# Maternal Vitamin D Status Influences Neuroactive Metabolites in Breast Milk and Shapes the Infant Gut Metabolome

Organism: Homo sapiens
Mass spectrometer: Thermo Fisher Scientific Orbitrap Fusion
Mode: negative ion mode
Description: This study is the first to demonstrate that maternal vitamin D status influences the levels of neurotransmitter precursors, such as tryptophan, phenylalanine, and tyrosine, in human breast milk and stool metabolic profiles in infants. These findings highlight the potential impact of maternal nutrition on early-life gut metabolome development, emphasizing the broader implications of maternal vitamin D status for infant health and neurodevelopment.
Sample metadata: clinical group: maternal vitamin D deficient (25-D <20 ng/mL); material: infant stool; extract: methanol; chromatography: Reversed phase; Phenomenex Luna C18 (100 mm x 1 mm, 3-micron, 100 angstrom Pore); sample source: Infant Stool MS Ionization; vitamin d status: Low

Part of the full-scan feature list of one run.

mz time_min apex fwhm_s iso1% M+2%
146.9233 19.77 2.5e4 4 - -
146.9386 19.78 5.6e4 48 - -
445.1900 19.78 3.4e4 13 - -
117.9286 19.79 4.7e4 3 - -
362.9833 19.79 2.5e4 6 - -
117.0192 19.80 5.0e4 11 - -
362.9556 19.81 2.5e4 13 - -
385.1323 19.81 1.9e4 32 22 -
146.9233 19.82 2.1e4 7 - -
174.9561 19.84 5.9e4 7 5 -
117.9286 19.85 4.7e4 7 - -
362.9825 19.86 2.6e4 6 - -
202.0715 19.86 1.6e4 10 - -
429.1950 19.87 6.0e4 14 - -
129.0557 19.88 6.1e4 6 - -
311.2227 19.88 5.1e4 22 23 -
174.9561 19.89 6.5e4 8 - -
369.9797 19.90 6.4e4 8 10 -
115.9206 19.91 3.4e4 37 - -
318.9685 19.92 1.6e4 29 - -
117.0192 19.93 5.2e4 9 - -
361.1631 19.93 1.9e4 9 - -
112.9855 19.94 8.8e4 6 - -
305.1244 19.94 5.5e4 349 - -
362.9829 19.94 2.4e4 8 - -
146.9233 19.94 2.3e4 6 - -
595.3848 19.95 1.7e4 11 - -
295.1549 19.98 3.3e4 10 17 -
145.0506 19.99 3.8e4 24 - -
129.0557 20.00 6.4e4 30 - -
459.2962 20.01 7.1e4 11 28 -
367.1580 20.02 2.4e4 28 27 -
362.9563 20.03 2.7e4 8 - -
112.9855 20.03 8.4e4 3 - -
174.9561 20.04 6.2e4 44 - -
146.9233 20.04 2.2e4 4 - -
213.9638 20.08 1.1e5 13 - -
194.0822 20.09 1.6e4 9 - -
117.9286 20.11 4.9e4 3 - -
213.9638 20.13 1.1e5 4 - -
471.2421 20.13 7.5e4 27 - -
362.9547 20.13 2.1e4 5 - -
146.9233 20.14 2.2e4 4 - -
313.2383 20.15 6.4e4 12 20 -
362.9828 20.15 2.5e4 12 - -
472.2455 20.15 1.8e4 30 17 -
215.1652 20.16 2.3e4 10 - -
169.9927 20.17 4.5e4 78 - -
117.0192 20.19 5.1e4 8 - -
362.9585 20.19 1.6e4 6 - -
202.0714 20.20 1.7e4 10 - -
339.1808 20.21 2.6e4 10 - -
391.2853 20.21 4.6e4 10 29 -
459.2727 20.21 3.0e4 10 - -
213.9638 20.22 1.1e5 19 - -
475.2911 20.23 9.7e4 10 31 6
213.9825 20.26 5.5e4 68 - -
117.0192 20.26 4.5e4 4 - -
112.9855 20.28 8.6e4 16 - -
318.9684 20.30 1.5e4 16 - -
362.9829 20.34 2.5e4 13 - -
117.9286 20.37 4.8e4 16 - -
362.9557 20.38 2.5e4 16 - -
311.2227 20.39 4.8e4 10 22 -
115.9206 20.39 4.0e4 5 - -
178.8430 20.41 3.0e4 258 - -
146.9233 20.42 2.3e4 3 - -
178.8404 20.42 2.2e4 257 - -
576.9556 20.42 1.7e4 4 - -
438.2624 20.42 1.9e4 10 - -
112.9855 20.43 9.1e4 7 - -
144.0666 20.43 6.1e4 23 - -
318.9688 20.45 1.5e4 9 - -
115.9206 20.45 4.5e4 5 - -
425.2001 20.47 2.0e4 25 - -
362.9557 20.49 2.5e4 13 - -
516.2273 20.50 3.0e4 18 33 -
362.9830 20.50 2.7e4 9 - -
146.9233 20.50 2.3e4 8 - -
115.9206 20.53 4.6e4 3 - -
311.1685 20.54 3.1e4 307 - -
318.9686 20.55 1.6e4 11 - -
115.9206 20.56 3.9e4 3 - -
112.9855 20.59 8.9e4 2 - -
497.2943 20.60 6.8e4 28 33 7
305.6261 20.60 1.8e4 13 23 -
481.3534 20.61 4.2e4 10 - -
115.9206 20.61 3.7e4 3 - -
362.9833 20.61 2.4e4 5 - -
362.9565 20.63 2.4e4 11 - -
112.9855 20.63 9.2e4 4 - -
129.0557 20.63 6.0e4 12 - -
146.9233 20.63 2.0e4 3 - -
482.3568 20.63 1.5e4 9 - -
362.9843 20.66 2.4e4 3 - -
297.1528 20.66 2.1e4 156 - -
117.9286 20.68 4.9e4 3 - -
362.9558 20.68 2.7e4 7 - -
115.9206 20.69 3.5e4 5 - -
397.2051 20.71 5.2e4 28 - -
438.2624 20.71 3.2e4 10 28 -
112.9856 20.72 8.7e4 5 - -
144.0666 20.72 6.0e4 19 - -
117.9286 20.74 5.2e4 6 - -
146.9233 20.74 2.2e4 6 - -
117.0192 20.77 4.9e4 6 - -
362.9560 20.77 2.7e4 11 - -
318.9689 20.77 1.7e4 20 - -
146.9386 20.77 5.6e4 54 - -
174.9561 20.78 5.8e4 3 - -
258.9159 20.79 1.5e4 168 - -
145.9307 20.80 4.9e4 16 - -
174.9561 20.81 6.0e4 6 - -
117.9286 20.82 5.0e4 4 - -
146.9233 20.82 2.1e4 3 - -
129.0557 20.83 5.9e4 14 - -
162.9824 20.83 4.1e4 59 - -
315.2538 20.83 2.9e4 11 - -
115.9206 20.84 4.0e4 8 - -
146.9233 20.85 2.1e4 4 - -
313.2383 20.85 2.3e4 15 - -
599.3198 20.87 2.8e4 160 - -
362.9827 20.87 2.7e4 18 - -
318.9904 20.87 1.6e4 15 - -
144.0666 20.88 5.6e4 6 - -
146.9233 20.91 2.0e4 2 - -
117.9286 20.91 5.5e4 4 - -
318.9686 20.94 1.8e4 9 - -
180.8400 20.96 1.9e4 40 - -
469.2264 20.97 1.0e5 26 27 -
174.9561 20.97 5.7e4 7 - -
117.9286 20.97 4.7e4 5 - -
145.0506 20.97 3.5e4 5 - -
146.9233 20.97 2.5e4 4 - -
509.2968 20.97 2.3e4 8 40 -
144.0666 20.98 5.7e4 7 - -
129.0557 20.98 5.3e4 8 - -
362.9833 21.01 2.6e4 8 - -
115.9206 21.02 3.6e4 4 - -
146.9233 21.02 2.4e4 2 - -
513.2891 21.02 1.8e4 36 - -
338.8586 21.02 1.6e4 220 - -
174.9561 21.03 6.1e4 2 - -
117.0192 21.05 4.7e4 3 - -
146.9233 21.05 2.3e4 2 - -
172.0979 21.05 1.8e4 221 - -
362.9585 21.06 1.9e4 3 - -
146.9233 21.07 2.2e4 2 - -
115.9206 21.08 3.7e4 4 - -
318.9683 21.08 1.8e4 39 - -
129.0557 21.08 5.6e4 4 - -
362.9557 21.08 2.8e4 11 - -
117.9286 21.10 5.1e4 6 - -
146.9233 21.10 2.3e4 4 - -
202.0714 21.10 1.7e4 9 - -
146.9386 21.12 5.8e4 3 - -
112.9855 21.13 9.0e4 12 - -
174.9561 21.13 5.6e4 7 - -
401.2654 21.15 2.1e4 9 - -
144.0666 21.16 5.5e4 15 - -
145.9307 21.17 5.0e4 26 - -
115.9206 21.17 3.8e4 4 - -
487.2371 21.19 2.3e4 18 - -
362.9828 21.20 2.4e4 9 - -
283.1914 21.20 2.1e4 35 - -
362.9554 21.22 2.6e4 13 - -
315.2538 21.25 1.1e5 10 22 -
129.0557 21.25 5.7e4 15 - -
202.0714 21.27 1.5e4 4 - -
112.9856 21.28 8.6e4 3 - -
146.9233 21.28 2.6e4 9 - -
262.9761 21.32 1.7e4 382 - -
117.9286 21.33 5.3e4 4 - -
398.2657 21.33 3.6e4 10 - -
362.9832 21.33 2.6e4 5 - -
190.9284 21.34 1.1e5 176 4 -
112.9855 21.38 8.9e4 4 - -
180.8400 21.39 1.9e4 13 - -
390.2395 21.39 1.8e4 9 19 -
362.9829 21.39 3.1e4 6 - -
146.9233 21.39 2.2e4 6 - -
117.9286 21.41 5.5e4 6 - -
115.9206 21.41 3.7e4 4 - -
362.9553 21.42 2.5e4 6 - -
112.9855 21.43 9.4e4 5 - -
397.2262 21.43 1.6e4 157 - -
485.2214 21.45 1.6e4 20 - -
146.9386 21.46 5.7e4 34 - -
129.0557 21.46 5.4e4 19 - -
146.9233 21.46 2.2e4 3 - -
117.9286 21.47 5.6e4 4 - -
115.9206 21.47 4.4e4 4 - -
144.0666 21.49 5.9e4 15 - -
192.9288 21.49 3.8e4 122 - -
362.9554 21.49 2.4e4 5 - -
509.2968 21.51 2.6e4 11 - -
112.9855 21.52 8.8e4 3 - -
115.9206 21.52 4.0e4 7 - -
117.9286 21.53 5.8e4 2 - -
474.8791 21.53 4.9e4 10 - -
476.8761 21.53 4.3e4 10 13 45
100.9335 21.53 3.2e4 91 - -
426.8764 21.53 1.8e4 9 - -
144.9234 21.54 5.7e4 97 - -
117.0192 21.54 5.4e4 22 - -
428.8734 21.54 3.1e4 9 - -
146.9233 21.55 2.2e4 7 - -
472.8820 21.55 2.5e4 10 - -
112.9855 21.56 9.6e4 9 - -
362.9828 21.56 2.8e4 17 - -
430.8705 21.56 2.7e4 10 - -
540.3308 21.57 3.2e4 10 - -
180.8400 21.57 1.8e4 2 - -
362.9560 21.59 2.7e4 13 - -
309.2070 21.60 2.6e4 12 - -
246.0749 21.61 3.3e4 288 - -
145.0506 21.61 3.2e4 13 - -
146.9233 21.61 2.2e4 3 - -
174.9561 21.62 6.0e4 55 - -
145.9307 21.63 4.6e4 74 - -
202.0715 21.63 1.6e4 6 - -
117.9286 21.66 5.2e4 4 - -
530.2794 21.66 4.4e4 16 - -
146.9233 21.70 2.1e4 4 - -
362.9830 21.70 2.6e4 6 - -
384.1564 21.70 2.4e4 16 - -
459.1693 21.71 2.1e4 43 - -
202.0711 21.72 1.6e4 3 - -
362.9558 21.74 3.0e4 13 - -
146.9233 21.74 2.2e4 3 - -
241.1809 21.74 1.6e4 9 - -
146.9386 21.75 5.1e4 95 - -
383.1530 21.76 1.1e5 17 - -
117.9286 21.77 5.6e4 12 - -
112.9855 21.77 9.1e4 5 - -
129.0557 21.77 5.5e4 18 - -
146.9233 21.77 1.9e4 4 - -
180.8400 21.80 1.7e4 18 - -
427.1793 21.80 2.7e4 26 - -
115.9206 21.81 4.7e4 2 - -
145.0506 21.81 3.5e4 4 - -
399.1480 21.83 4.3e4 31 - -
146.9233 21.84 2.2e4 3 - -
115.9206 21.85 4.0e4 3 - -
318.9684 21.85 1.7e4 21 - -
523.3124 21.86 3.0e4 11 - -
362.9562 21.86 2.6e4 19 - -
309.2070 21.86 1.8e4 9 - -
145.0506 21.87 3.3e4 3 - -
146.9233 21.87 2.3e4 4 - -
162.9824 21.90 4.1e4 201 - -
145.0506 21.90 3.2e4 3 - -
318.9906 21.90 1.5e4 8 - -
115.9206 21.91 4.2e4 7 - -
362.9826 21.91 2.8e4 9 - -
112.9855 21.92 9.4e4 2 - -
144.9234 21.92 5.5e4 31 - -
117.0192 21.93 4.6e4 3 - -
180.8400 21.94 1.6e4 13 - -
318.9686 21.96 1.5e4 18 - -
146.9233 21.96 2.1e4 6 - -
295.2277 21.96 2.0e4 16 - -
144.0666 21.99 5.6e4 72 - -
608.3177 22.00 2.8e4 11 - -
612.2605 22.01 2.3e4 12 - -
362.9556 22.02 2.7e4 11 - -
530.3020 22.03 2.3e4 13 - -
362.9828 22.03 2.8e4 12 - -
117.9286 22.05 5.3e4 8 - -
129.0557 22.05 4.9e4 5 - -
115.9206 22.06 4.1e4 4 - -
146.9233 22.09 2.1e4 5 - -
429.1950 22.09 1.6e4 35 - -
117.9286 22.09 5.4e4 2 - -
485.2214 22.09 1.7e4 19 - -
202.0714 22.09 1.6e4 5 - -
318.9904 22.11 1.6e4 13 - -
115.9206 22.12 4.6e4 3 - -
146.9233 22.12 1.9e4 3 - -
117.9286 22.13 5.7e4 3 - -
318.9684 22.13 1.5e4 11 - -
129.0557 22.15 4.8e4 7 - -
145.0506 22.15 3.5e4 9 - -
483.2057 22.15 1.7e4 22 - -
273.2346 22.18 1.9e4 10 - -
307.2044 22.19 3.2e4 9 - -
419.1583 22.20 3.0e4 11 21 43
202.0716 22.20 1.6e4 11 - -
407.2024 22.21 1.5e4 13 29 -
543.4631 22.22 6.4e4 8 31 7
416.1500 22.22 5.1e4 11 19 -
565.4444 22.22 2.0e4 8 31 -
371.1522 22.23 5.8e4 11 20 10
115.9206 22.23 4.1e4 7 - -
100.9335 22.23 3.3e4 55 - -
362.9828 22.25 2.9e4 14 - -
117.9286 22.27 5.5e4 10 - -
318.9905 22.27 1.6e4 21 - -
313.2383 22.27 7.4e4 10 21 -
187.0976 22.28 3.1e4 157 - -
129.0557 22.29 4.8e4 8 - -
115.9206 22.31 4.7e4 3 - -
146.9233 22.32 1.8e4 7 - -
362.9561 22.33 2.6e4 15 - -
117.9286 22.35 5.5e4 2 - -
144.9234 22.37 5.5e4 17 - -
174.9561 22.39 4.8e4 24 - -
523.3125 22.39 1.6e4 11 - -
115.9206 22.40 4.8e4 6 - -
318.9688 22.40 1.6e4 17 - -
307.1947 22.40 2.3e4 205 - -
117.9286 22.42 5.8e4 6 11 -
112.9855 22.43 9.2e4 10 - -
144.9234 22.43 5.4e4 6 - -
115.9206 22.44 4.5e4 3 - -
145.0506 22.44 3.3e4 21 - -
556.3308 22.44 3.1e4 25 - -
362.9828 22.44 3.0e4 9 - -
239.0673 22.45 1.9e4 10 - -
100.9335 22.50 3.1e4 2 - -
144.9234 22.51 5.9e4 3 - -
115.9206 22.51 4.9e4 5 - -
389.0908 22.52 6.3e4 20 22 -
180.8400 22.52 1.6e4 32 - -
202.0711 22.52 1.6e4 6 - -
117.9286 22.52 5.6e4 2 - -
146.9233 22.53 2.2e4 8 - -
416.2845 22.54 1.1e5 11 - -
483.2689 22.55 1.5e4 10 36 -
362.9555 22.56 2.6e4 19 - -
339.1995 22.56 1.6e4 305 20 -
318.9691 22.56 1.6e4 14 - -
144.9234 22.57 5.7e4 5 - -
115.9206 22.57 5.2e4 4 - -
362.9828 22.58 2.6e4 9 - -
202.0715 22.58 1.6e4 7 - -
112.9855 22.59 8.9e4 13 - -
174.9561 22.59 5.2e4 103 - -
295.2277 22.61 8.1e4 19 - -
117.9286 22.61 5.6e4 6 - -
296.2310 22.65 1.6e4 17 - -
318.9683 22.67 1.6e4 10 - -
115.9206 22.68 5.2e4 8 - -
146.9233 22.68 2.3e4 8 - -
117.9286 22.69 5.8e4 3 - -
129.0556 22.71 4.7e4 3 - -
362.9555 22.72 2.8e4 17 - -
639.3956 22.73 5.7e4 10 35 -
100.9335 22.73 4.0e4 14 - -
233.1547 22.73 9.0e4 14 - -
117.9286 22.73 5.4e4 4 - -
129.0556 22.76 4.4e4 3 - -
117.0192 22.82 4.5e4 63 - -
202.0712 22.83 1.5e4 5 - -
129.0557 22.84 4.5e4 47 - -
144.9234 22.85 6.4e4 20 - -
144.0666 22.85 5.1e4 7 - -
114.9340 22.85 2.8e4 294 - -
443.1743 22.85 2.6e4 23 - -
146.9233 22.85 2.4e4 4 - -
112.9855 22.86 9.2e4 13 - -
362.9826 22.86 2.9e4 22 - -
100.9335 22.87 3.8e4 14 - -
293.1792 22.89 4.6e4 49 - -
532.3031 22.89 2.6e4 36 - -
318.9905 22.89 1.6e4 22 - -
112.9855 22.95 9.2e4 6 - -
362.9585 22.95 1.9e4 4 - -
415.1422 22.95 1.8e4 8 - -
531.2998 22.96 8.7e4 36 - -
243.1966 22.96 3.0e4 10 24 -
146.9233 22.96 1.8e4 6 - -
269.2123 22.96 5.2e4 9 16 -
460.1400 22.98 1.7e4 11 28 -
417.1426 22.99 1.7e4 11 - -
413.2001 23.01 2.6e4 22 - -
362.9556 23.01 2.6e4 15 - -
145.0506 23.01 3.2e4 42 - -
115.9206 23.02 5.2e4 4 - -
112.9855 23.03 9.4e4 7 - -
144.0666 23.04 5.2e4 35 - -
146.9233 23.05 1.9e4 3 - -
202.0714 23.05 1.6e4 5 - -
192.9288 23.06 3.7e4 85 - -
112.9856 23.06 8.6e4 4 3 -
117.9286 23.06 6.1e4 13 - -
100.9335 23.06 3.9e4 8 - -
362.9827 23.06 2.9e4 8 - -
146.9233 23.08 2.0e4 2 - -
180.8400 23.10 1.7e4 33 - -
318.9684 23.10 1.7e4 24 - -
115.9206 23.13 5.3e4 8 - -
362.9825 23.13 3.1e4 12 - -
318.9906 23.13 1.7e4 8 - -
190.9284 23.16 6.7e4 111 - -
112.9855 23.16 9.1e4 3 - -
117.9286 23.16 5.8e4 5 - -
199.0435 23.16 2.6e4 26 13 -
362.9557 23.19 2.6e4 12 - -
146.9233 23.19 2.0e4 4 - -
